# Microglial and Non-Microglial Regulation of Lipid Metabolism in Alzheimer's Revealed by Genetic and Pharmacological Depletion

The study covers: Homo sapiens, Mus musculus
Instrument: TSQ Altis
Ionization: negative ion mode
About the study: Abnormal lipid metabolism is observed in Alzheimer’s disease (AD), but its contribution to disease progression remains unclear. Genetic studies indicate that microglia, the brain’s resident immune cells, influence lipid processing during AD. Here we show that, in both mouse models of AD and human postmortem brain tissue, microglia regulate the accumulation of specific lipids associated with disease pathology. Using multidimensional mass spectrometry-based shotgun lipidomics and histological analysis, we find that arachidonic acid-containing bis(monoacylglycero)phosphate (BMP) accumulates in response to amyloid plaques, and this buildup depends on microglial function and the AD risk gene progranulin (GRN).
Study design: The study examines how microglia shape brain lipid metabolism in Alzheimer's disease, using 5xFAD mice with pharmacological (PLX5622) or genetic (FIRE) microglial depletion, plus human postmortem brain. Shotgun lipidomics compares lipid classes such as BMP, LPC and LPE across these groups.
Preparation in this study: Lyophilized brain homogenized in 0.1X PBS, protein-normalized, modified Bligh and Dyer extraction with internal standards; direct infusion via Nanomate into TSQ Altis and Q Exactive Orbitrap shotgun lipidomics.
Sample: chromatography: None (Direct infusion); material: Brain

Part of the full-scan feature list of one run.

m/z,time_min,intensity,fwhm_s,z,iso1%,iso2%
939.1,0.15,5.3e4,11,-,-,-
640.3,0.15,5.2e4,10,-,-,-
981.2,0.15,5.0e4,9,-,-,-
646.1,0.15,4.3e4,6,-,-,-
987.7,0.15,4.2e4,9,-,-,-
838.5,0.16,1.5e5,41,-,-,-
753.9,0.16,9.5e4,9,-,-,-
659.4,0.16,8.4e4,16,-,-,-
633.7,0.16,8.3e4,9,-,-,-
807.2,0.16,8.1e4,5,-,-,-
604.7,0.16,7.9e4,10,-,-,-
924.4,0.16,7.7e4,12,-,-,-
967.7,0.16,7.6e4,9,-,-,-
914.8,0.16,7.5e4,4,1,72,-
655.1,0.16,7.4e4,9,-,-,-
664.1,0.16,7.3e4,5,-,-,-
640.9,0.16,7.2e4,6,-,-,-
673.6,0.16,7.2e4,5,-,-,-
668.8,0.16,7.0e4,4,-,-,-
698.8,0.16,6.9e4,7,-,-,-
612.9,0.16,6.9e4,17,-,-,-
781.7,0.16,6.8e4,5,-,-,-
780.8,0.16,6.8e4,6,-,-,-
691.8,0.16,6.7e4,15,-,-,-
635.9,0.16,6.7e4,16,-,-,-
909.4,0.16,6.6e4,6,-,-,-
829.6,0.16,6.5e4,6,-,-,-
620.2,0.16,6.4e4,4,-,-,-
870.9,0.16,6.4e4,15,-,-,-
761.3,0.16,6.4e4,4,-,-,-
940.4,0.16,6.3e4,16,-,-,-
803.7,0.16,6.2e4,10,-,-,-
819.0,0.16,6.1e4,5,-,-,-
602.0,0.16,6.0e4,4,-,-,-
971.9,0.16,5.6e4,10,-,-,-
986.2,0.16,5.6e4,5,-,-,-
914.1,0.16,5.5e4,6,-,-,-
988.7,0.16,5.5e4,6,1,96,-
901.6,0.16,5.4e4,6,-,-,-
956.4,0.16,5.2e4,5,-,-,-
645.4,0.16,5.2e4,5,-,-,-
947.2,0.16,5.1e4,8,-,-,-
668.1,0.16,4.8e4,6,-,-,-
950.9,0.16,4.7e4,6,-,-,-
993.3,0.16,3.4e4,9,-,-,-
809.8,0.17,9.8e4,8,-,-,-
737.1,0.17,8.7e4,4,-,-,-
619.3,0.17,8.1e4,6,-,-,-
611.5,0.17,7.8e4,6,-,-,-
695.4,0.17,7.5e4,9,-,-,-
867.5,0.17,7.5e4,7,-,-,-
853.6,0.17,7.2e4,27,-,-,-
905.3,0.17,7.2e4,8,-,-,-
714.8,0.17,7.0e4,6,-,-,-
908.1,0.17,6.9e4,6,-,-,-
680.8,0.17,6.9e4,22,-,-,-
630.5,0.17,6.8e4,6,-,-,-
705.1,0.17,6.7e4,19,-,-,-
987.2,0.17,6.5e4,10,-,-,-
710.8,0.17,6.5e4,6,-,-,-
889.4,0.17,6.4e4,7,-,-,-
902.5,0.17,6.4e4,7,-,-,-
696.6,0.17,6.4e4,12,-,-,-
918.8,0.17,6.2e4,4,-,-,-
706.9,0.17,6.0e4,13,-,-,-
667.7,0.17,5.8e4,11,-,-,-
969.7,0.17,5.4e4,10,-,-,-
641.8,0.17,5.4e4,10,-,-,-
632.1,0.17,5.4e4,5,-,-,-
956.8,0.17,5.3e4,10,1,95,-
613.3,0.17,5.2e4,14,-,-,-
907.3,0.17,4.9e4,6,-,-,-
947.8,0.17,3.9e4,11,-,-,-
797.4,0.19,1.3e5,8,-,-,-
742.1,0.19,1.1e5,9,-,-,-
701.2,0.19,1.0e5,6,-,-,-
815.5,0.19,1.0e5,15,-,-,-
848.5,0.19,9.9e4,17,-,-,-
696.1,0.19,9.7e4,11,-,-,-
821.5,0.19,9.3e4,10,-,-,-
724.7,0.19,9.3e4,6,-,-,-
805.0,0.19,9.2e4,5,-,-,-
804.3,0.19,9.1e4,5,-,-,-
685.5,0.19,9.1e4,6,-,-,-
602.4,0.19,9.0e4,18,-,-,-
826.5,0.19,8.5e4,44,1,74,-
614.8,0.19,8.3e4,17,-,-,-
672.7,0.19,8.3e4,6,-,-,-
663.1,0.19,8.1e4,11,-,-,-
736.1,0.19,7.7e4,13,-,-,-
884.1,0.19,7.7e4,3,-,-,-
681.4,0.19,7.6e4,16,-,-,-
830.9,0.19,7.4e4,8,-,-,-
692.4,0.19,6.9e4,8,-,-,-
953.0,0.19,6.9e4,9,-,-,-
973.1,0.19,6.1e4,10,-,-,-
666.0,0.19,5.9e4,8,-,-,-
613.9,0.19,5.7e4,14,-,-,-
954.4,0.19,5.5e4,6,-,-,-
785.3,0.19,5.1e4,10,-,-,-
933.2,0.19,4.8e4,25,-,-,-
897.0,0.19,3.8e4,5,-,-,-
844.2,0.20,1.2e5,10,-,-,-
849.5,0.20,1.0e5,9,-,-,-
761.7,0.20,1.0e5,5,-,-,-
682.8,0.20,8.4e4,10,-,-,-
705.7,0.20,8.1e4,16,-,-,-
878.8,0.20,7.6e4,14,1,76,-
646.7,0.20,7.4e4,16,-,-,-
920.5,0.20,7.1e4,26,-,-,-
677.7,0.20,7.0e4,8,-,-,-
877.9,0.20,6.9e4,10,-,-,-
871.6,0.20,6.7e4,6,-,-,-
734.0,0.20,6.4e4,7,-,-,-
616.7,0.20,6.2e4,10,-,-,-
699.2,0.20,6.2e4,7,-,-,-
800.5,0.20,5.9e4,37,-,-,-
609.7,0.20,5.7e4,8,-,-,-
638.1,0.20,5.7e4,21,-,-,-
964.5,0.20,5.2e4,25,-,-,-
634.5,0.20,4.9e4,14,-,-,-
952.2,0.20,4.6e4,6,-,-,-
948.6,0.20,4.4e4,6,-,-,-
978.9,0.20,4.0e4,10,-,-,-
941.9,0.20,4.0e4,20,-,-,-
756.9,0.21,1.1e5,15,-,-,-
823.6,0.21,1.0e5,10,-,-,-
731.4,0.21,8.4e4,14,-,-,-
759.2,0.21,8.4e4,12,-,-,-
681.9,0.21,8.3e4,14,-,-,-
657.5,0.21,7.9e4,18,-,-,-
608.6,0.21,7.6e4,12,-,-,-
698.4,0.21,7.5e4,13,-,-,-
603.4,0.21,7.5e4,10,-,-,-
647.5,0.21,7.3e4,14,-,-,-
694.3,0.21,7.1e4,18,-,-,-
666.7,0.21,6.9e4,16,-,-,-
912.4,0.21,6.7e4,11,-,-,-
908.6,0.21,6.4e4,15,-,-,-
712.6,0.21,6.4e4,14,-,-,-
623.3,0.21,6.3e4,5,-,-,-
644.9,0.21,6.2e4,12,-,-,-
661.7,0.21,6.2e4,13,-,-,-
892.5,0.21,6.0e4,16,-,-,-
703.3,0.21,5.9e4,7,-,-,-
873.5,0.21,5.8e4,18,-,-,-
643.5,0.21,5.6e4,6,-,-,-
963.4,0.21,5.2e4,10,-,-,-
916.2,0.21,5.2e4,10,-,-,-
926.8,0.21,5.2e4,22,-,-,-
991.1,0.21,5.1e4,6,-,-,-
984.6,0.21,5.0e4,10,-,-,-
943.3,0.21,4.7e4,6,-,-,-
644.5,0.21,4.4e4,14,-,-,-
913.8,0.21,4.1e4,15,-,-,-
989.3,0.21,4.1e4,8,-,-,-
798.3,0.23,1.1e5,11,1,73,-
824.5,0.23,1.1e5,19,-,-,-
737.3,0.23,1.0e5,6,-,-,-
811.9,0.23,8.8e4,10,-,-,-
673.2,0.23,8.7e4,20,-,-,-
676.6,0.23,8.4e4,8,-,-,-
720.0,0.23,8.1e4,8,-,-,-
644.0,0.23,8.1e4,10,-,-,-
894.4,0.23,7.3e4,10,-,-,-
603.8,0.23,7.2e4,10,-,-,-
643.1,0.23,6.6e4,11,-,-,-
965.3,0.23,6.3e4,5,-,-,-
691.0,0.23,6.2e4,10,-,-,-
735.6,0.23,6.1e4,11,-,-,-
925.3,0.23,5.9e4,10,-,-,-
980.7,0.23,5.9e4,9,-,-,-
900.5,0.23,5.8e4,14,-,-,-
675.1,0.23,5.6e4,6,-,-,-
984.9,0.23,5.4e4,5,-,-,-
869.8,0.23,5.3e4,10,-,-,-
653.5,0.23,5.2e4,3,-,-,-
997.1,0.23,4.3e4,9,-,-,-
977.3,0.23,3.3e4,17,-,-,-
740.5,0.24,9.2e4,28,-,-,-
692.9,0.24,8.8e4,9,-,-,-
712.1,0.24,8.1e4,18,-,-,-
813.4,0.24,7.9e4,14,-,-,-
784.4,0.24,7.6e4,12,-,-,-
817.7,0.24,6.8e4,8,-,-,-
660.9,0.24,6.7e4,14,-,-,-
660.0,0.24,6.4e4,11,-,-,-
899.4,0.24,6.2e4,14,-,-,-
849.9,0.24,6.2e4,8,-,-,-
610.2,0.24,6.1e4,15,-,-,-
802.1,0.24,6.0e4,6,-,-,-
922.8,0.24,5.6e4,6,-,-,-
906.2,0.24,5.4e4,6,-,-,-
915.3,0.24,5.3e4,14,-,-,-
624.3,0.24,5.1e4,14,-,-,-
951.4,0.24,4.6e4,3,-,-,-
954.9,0.24,4.2e4,18,-,-,-
993.6,0.24,4.1e4,7,-,-,-
860.6,0.25,9.6e4,14,-,-,-
738.7,0.25,9.4e4,6,-,-,-
782.2,0.25,9.2e4,7,-,-,-
783.8,0.25,8.7e4,11,-,-,-
828.4,0.25,8.3e4,21,1,71,-
601.3,0.25,8.2e4,19,-,-,-
734.8,0.25,8.1e4,16,-,-,-
703.8,0.25,8.0e4,17,-,-,-
733.3,0.25,7.8e4,10,-,-,-
719.0,0.25,7.7e4,5,-,-,-
879.4,0.25,7.1e4,29,-,-,-
639.9,0.25,6.9e4,14,-,-,-
803.4,0.25,6.8e4,9,-,-,-
679.9,0.25,6.6e4,7,-,-,-
629.7,0.25,6.5e4,15,-,-,-
859.3,0.25,6.5e4,17,-,-,-
651.0,0.25,6.2e4,5,-,-,-
606.0,0.25,6.0e4,9,-,-,-
922.5,0.25,5.8e4,10,-,-,-
898.9,0.25,5.5e4,10,-,-,-
959.2,0.25,5.5e4,10,-,-,-
714.0,0.25,5.4e4,14,-,-,-
891.4,0.25,5.1e4,11,-,-,-
893.5,0.25,5.1e4,22,-,-,-
910.0,0.25,4.9e4,10,-,-,-
990.2,0.25,4.4e4,7,-,-,-
973.5,0.25,4.4e4,21,-,-,-
992.7,0.25,3.5e4,4,-,-,-
856.4,0.27,9.7e4,15,-,-,-
883.5,0.27,8.5e4,42,-,-,-
801.2,0.27,6.6e4,17,-,-,-
876.2,0.27,5.5e4,7,-,-,-
739.6,0.28,1.0e5,26,-,-,-
699.5,0.28,8.5e4,6,-,-,-
639.0,0.28,8.0e4,22,-,-,-
781.3,0.28,7.1e4,10,-,-,-
664.3,0.28,6.8e4,8,-,-,-
677.2,0.28,6.6e4,11,-,-,-
824.2,0.28,6.5e4,7,-,-,-
674.1,0.28,6.2e4,10,-,-,-
998.6,0.28,5.6e4,7,-,-,-
896.7,0.28,5.2e4,6,-,-,-
697.5,0.28,5.2e4,15,-,-,-
881.8,0.28,4.5e4,12,-,-,-
786.2,0.29,1.2e5,7,-,-,-
717.0,0.29,7.8e4,8,-,-,-
607.7,0.29,6.3e4,13,-,-,-
961.2,0.29,4.4e4,16,-,-,-
974.5,0.29,4.3e4,15,-,-,-
892.0,0.29,3.5e4,3,-,-,-
780.8,0.31,9.5e4,6,-,-,-
859.9,0.31,8.1e4,6,-,-,-
670.0,0.31,7.1e4,16,-,-,-
941.4,0.31,7.1e4,14,-,-,-
861.6,0.31,6.9e4,22,-,-,-
820.3,0.31,6.6e4,6,-,-,-
745.9,0.31,6.1e4,6,-,-,-
988.6,0.31,6.1e4,5,-,-,-
945.8,0.31,5.9e4,6,-,-,-
829.0,0.31,5.8e4,8,-,-,-
968.2,0.31,4.1e4,8,-,-,-
960.3,0.31,4.0e4,6,-,-,-
999.3,0.31,3.9e4,6,-,-,-
911.9,0.31,3.9e4,8,-,-,-
730.9,0.32,9.8e4,8,-,-,-
808.3,0.32,9.1e4,6,-,-,-
605.1,0.32,7.4e4,22,-,-,-
630.3,0.32,6.0e4,6,-,-,-
935.3,0.32,5.9e4,17,-,-,-
997.5,0.32,5.7e4,5,-,-,-
715.8,0.32,5.6e4,5,-,-,-
873.0,0.32,5.6e4,6,-,-,-
663.6,0.32,5.4e4,16,-,-,-
914.7,0.32,4.7e4,9,-,-,-
893.0,0.32,4.5e4,8,-,-,-
970.6,0.32,4.3e4,4,-,-,-
658.1,0.33,8.3e4,12,-,-,-
741.0,0.33,6.3e4,10,-,-,-
604.6,0.33,5.9e4,10,-,-,-
854.0,0.33,5.5e4,14,-,-,-
606.4,0.33,5.3e4,10,-,-,-
901.3,0.33,4.3e4,15,-,-,-
752.6,0.35,1.1e5,10,-,-,-
641.4,0.35,6.5e4,12,-,-,-
949.1,0.35,4.0e4,4,-,-,-
958.1,0.35,3.7e4,7,-,-,-
947.1,0.35,3.5e4,5,-,-,-
672.8,0.36,6.9e4,8,-,-,-
662.7,0.36,6.8e4,14,-,-,-
676.8,0.36,6.4e4,24,-,-,-
826.9,0.36,5.3e4,9,-,-,-
903.8,0.36,5.1e4,19,-,-,-
943.5,0.36,4.3e4,16,-,-,-
996.5,0.36,3.4e4,11,-,-,-
860.4,0.37,7.6e4,17,-,-,-
651.9,0.37,6.9e4,17,-,-,-
671.8,0.37,6.5e4,23,-,-,-
603.8,0.37,6.4e4,21,-,-,-
706.7,0.37,6.3e4,29,-,-,-
865.2,0.37,6.0e4,4,-,-,-
868.9,0.37,5.4e4,5,-,-,-
947.6,0.37,5.3e4,11,-,-,-
803.8,0.37,5.2e4,7,-,-,-
977.9,0.37,5.1e4,4,-,-,-
644.1,0.37,5.0e4,17,-,-,-
611.1,0.37,4.9e4,7,-,-,-
998.1,0.37,4.7e4,18,-,-,-
951.0,0.37,4.6e4,18,-,-,-
710.5,0.39,1.2e5,16,-,-,-
772.0,0.39,9.4e4,4,-,-,-
830.4,0.39,8.6e4,7,-,-,-
809.9,0.39,8.1e4,9,-,-,-
659.0,0.39,7.7e4,4,-,-,-
998.9,0.39,6.6e4,10,-,-,-
639.6,0.39,4.9e4,5,-,-,-
949.8,0.39,4.3e4,11,-,-,-
940.9,0.39,4.2e4,18,-,-,-
946.6,0.39,4.2e4,4,-,-,-
643.4,0.39,4.1e4,5,-,-,-
897.0,0.39,1.1e4,4,-,-,-
602.8,0.40,7.3e4,12,-,-,-
741.6,0.40,6.4e4,16,-,-,-
867.9,0.40,5.9e4,5,-,-,-
900.8,0.40,5.4e4,10,-,-,-
984.2,0.40,5.3e4,14,-,-,-
664.7,0.40,5.1e4,6,-,-,-
649.5,0.40,4.6e4,9,-,-,-
699.9,0.40,4.2e4,7,-,-,-
964.9,0.40,3.0e4,7,-,-,-
819.2,0.41,8.7e4,18,-,-,-
733.0,0.41,8.6e4,10,-,-,-
720.3,0.41,8.0e4,12,-,-,-
717.5,0.41,7.9e4,22,-,-,-
856.4,0.41,7.6e4,19,-,-,-
696.9,0.41,7.2e4,14,-,-,-
715.4,0.41,5.8e4,12,-,-,-
692.5,0.41,5.6e4,6,-,-,-
922.4,0.41,5.0e4,12,-,-,-
904.2,0.41,3.7e4,7,-,-,-
990.6,0.41,3.0e4,10,-,-,-
753.5,0.43,1.4e5,10,-,-,-
838.3,0.43,1.0e5,8,-,-,-
621.3,0.43,7.4e4,20,-,-,-
636.8,0.43,6.8e4,30,-,-,-
712.6,0.43,5.4e4,7,-,-,-
629.8,0.43,5.1e4,4,-,-,-
905.6,0.43,4.6e4,7,-,-,-
650.7,0.43,4.4e4,10,-,-,-
963.6,0.43,3.9e4,12,-,-,-
972.0,0.43,3.9e4,10,-,-,-
667.1,0.44,7.8e4,12,-,-,-
863.8,0.44,7.2e4,14,-,-,-
608.8,0.44,6.4e4,20,-,-,-
617.0,0.44,6.1e4,18,-,-,-
935.7,0.44,6.0e4,5,-,-,-
948.6,0.44,5.6e4,10,-,-,-
623.4,0.44,5.4e4,17,-,-,-
988.8,0.44,5.3e4,10,-,-,-
690.8,0.44,4.7e4,8,-,-,-
737.0,0.44,4.3e4,7,-,-,-
848.2,0.45,7.0e4,12,-,-,-
785.7,0.45,6.1e4,17,-,-,-
964.1,0.45,5.2e4,12,-,-,-
916.9,0.45,5.1e4,12,-,-,-
956.8,0.45,4.9e4,2,-,-,-
827.8,0.45,4.2e4,6,-,-,-
813.9,0.47,7.3e4,14,-,-,-
898.3,0.47,6.0e4,23,-,-,-
646.1,0.47,5.9e4,19,-,-,-
988.4,0.47,5.5e4,8,-,-,-
938.8,0.47,4.6e4,13,-,-,-
806.7,0.48,9.4e4,10,-,-,-
722.1,0.48,9.2e4,7,1,62,-
610.7,0.48,8.2e4,6,-,-,-
884.0,0.48,7.6e4,8,-,-,-
613.2,0.48,6.8e4,6,-,-,-
852.7,0.48,6.2e4,19,-,-,-
851.9,0.48,5.5e4,9,-,-,-
803.0,0.48,5.2e4,9,-,-,-
953.6,0.48,5.1e4,12,-,-,-
952.3,0.48,4.9e4,13,-,-,-
654.5,0.48,4.9e4,8,-,-,-
620.6,0.49,6.9e4,25,-,-,-
889.6,0.49,6.6e4,22,-,-,-
907.2,0.49,4.9e4,5,-,-,-
894.1,0.49,4.8e4,17,-,-,-
960.5,0.49,4.0e4,15,-,-,-
999.4,0.49,3.9e4,5,-,-,-
990.1,0.49,3.6e4,12,-,-,-
754.5,0.51,1.3e5,32,-,-,-
671.5,0.51,9.3e4,8,-,-,-
716.1,0.51,8.5e4,10,-,-,-
875.5,0.51,8.0e4,28,-,-,-
867.6,0.51,8.0e4,6,-,-,-
757.4,0.51,7.7e4,22,-,-,-
694.7,0.51,7.6e4,5,-,-,-
606.8,0.51,6.6e4,13,-,-,-
669.5,0.51,5.9e4,14,-,-,-
666.5,0.51,5.7e4,4,-,-,-
993.2,0.51,4.5e4,7,-,-,-
914.8,0.51,4.3e4,14,-,-,-
861.1,0.51,3.9e4,5,-,-,-
